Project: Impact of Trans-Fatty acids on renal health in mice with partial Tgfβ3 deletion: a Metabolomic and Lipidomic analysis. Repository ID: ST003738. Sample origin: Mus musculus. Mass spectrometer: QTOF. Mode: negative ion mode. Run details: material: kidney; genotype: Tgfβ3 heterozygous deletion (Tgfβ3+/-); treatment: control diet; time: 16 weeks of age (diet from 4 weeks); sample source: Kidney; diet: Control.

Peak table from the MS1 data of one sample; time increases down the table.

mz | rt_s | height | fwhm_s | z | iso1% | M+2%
902.439 | 933 | 9.8e2 | 27 | - | - | -
851.516 | 934 | 2.5e3 | 18 | - | - | -
918.471 | 934 | 1.5e3 | 33 | 1 | 83 | 73
944.489 | 934 | 9.6e2 | 32 | - | - | -
303.233 | 935 | 2.7e3 | 21 | 1 | 24 | -
964.484 | 935 | 2.4e3 | 33 | 1 | 62 | 36
824.498 | 935 | 1.6e3 | 28 | - | - | -
283.264 | 935 | 1.5e3 | 35 | - | - | -
1534.086 | 935 | 1.4e3 | 12 | 1 | 106 | 56
916.467 | 936 | 2.0e3 | 24 | - | - | -
898.492 | 936 | 1.9e3 | 28 | 1 | 37 | -
864.511 | 937 | 3.3e3 | 22 | 1 | 45 | -
852.518 | 937 | 1.2e3 | 19 | - | - | -
953.471 | 938 | 2.9e3 | 19 | 1 | 63 | -
269.131 | 938 | 1.8e3 | 176 | - | - | -
850.502 | 938 | 1.1e3 | 22 | - | - | -
980.454 | 939 | 3.2e3 | 34 | - | - | -
473.284 | 939 | 2.5e3 | 191 | - | - | -
915.474 | 939 | 1.6e3 | 26 | - | - | -
943.487 | 940 | 1.4e3 | 24 | - | - | -
897.492 | 941 | 3.9e3 | 27 | - | - | -
988.693 | 941 | 1.9e3 | 16 | 1 | 76 | 28
798.538 | 942 | 1.5e3 | 53 | 1 | 49 | -
915.537 | 943 | 1.3e3 | 32 | - | - | -
948.506 | 943 | 1.1e3 | 39 | - | - | -
909.455 | 944 | 1.3e3 | 45 | - | - | -
979.450 | 945 | 2.7e3 | 36 | - | - | -
426.969 | 945 | 2.3e3 | 168 | - | - | -
982.459 | 945 | 1.2e3 | 45 | - | - | -
971.505 | 946 | 1.7e3 | 42 | 1 | 47 | -
241.058 | 946 | 1.6e3 | 192 | - | - | -
1032.474 | 946 | 1.1e3 | 38 | - | - | -
92.024 | 946 | 1.0e3 | 20 | - | - | -
888.936 | 946 | 9.5e2 | 159 | - | - | -
1088.922 | 947 | 1.3e3 | 411 | - | - | -
1025.452 | 947 | 1.2e3 | 35 | - | - | -
751.475 | 947 | 9.7e2 | 15 | - | - | -
955.548 | 948 | 2.0e3 | 43 | 1 | 62 | -
902.598 | 948 | 1.8e3 | 24 | 1 | 56 | -
833.598 | 949 | 3.6e3 | 42 | - | - | -
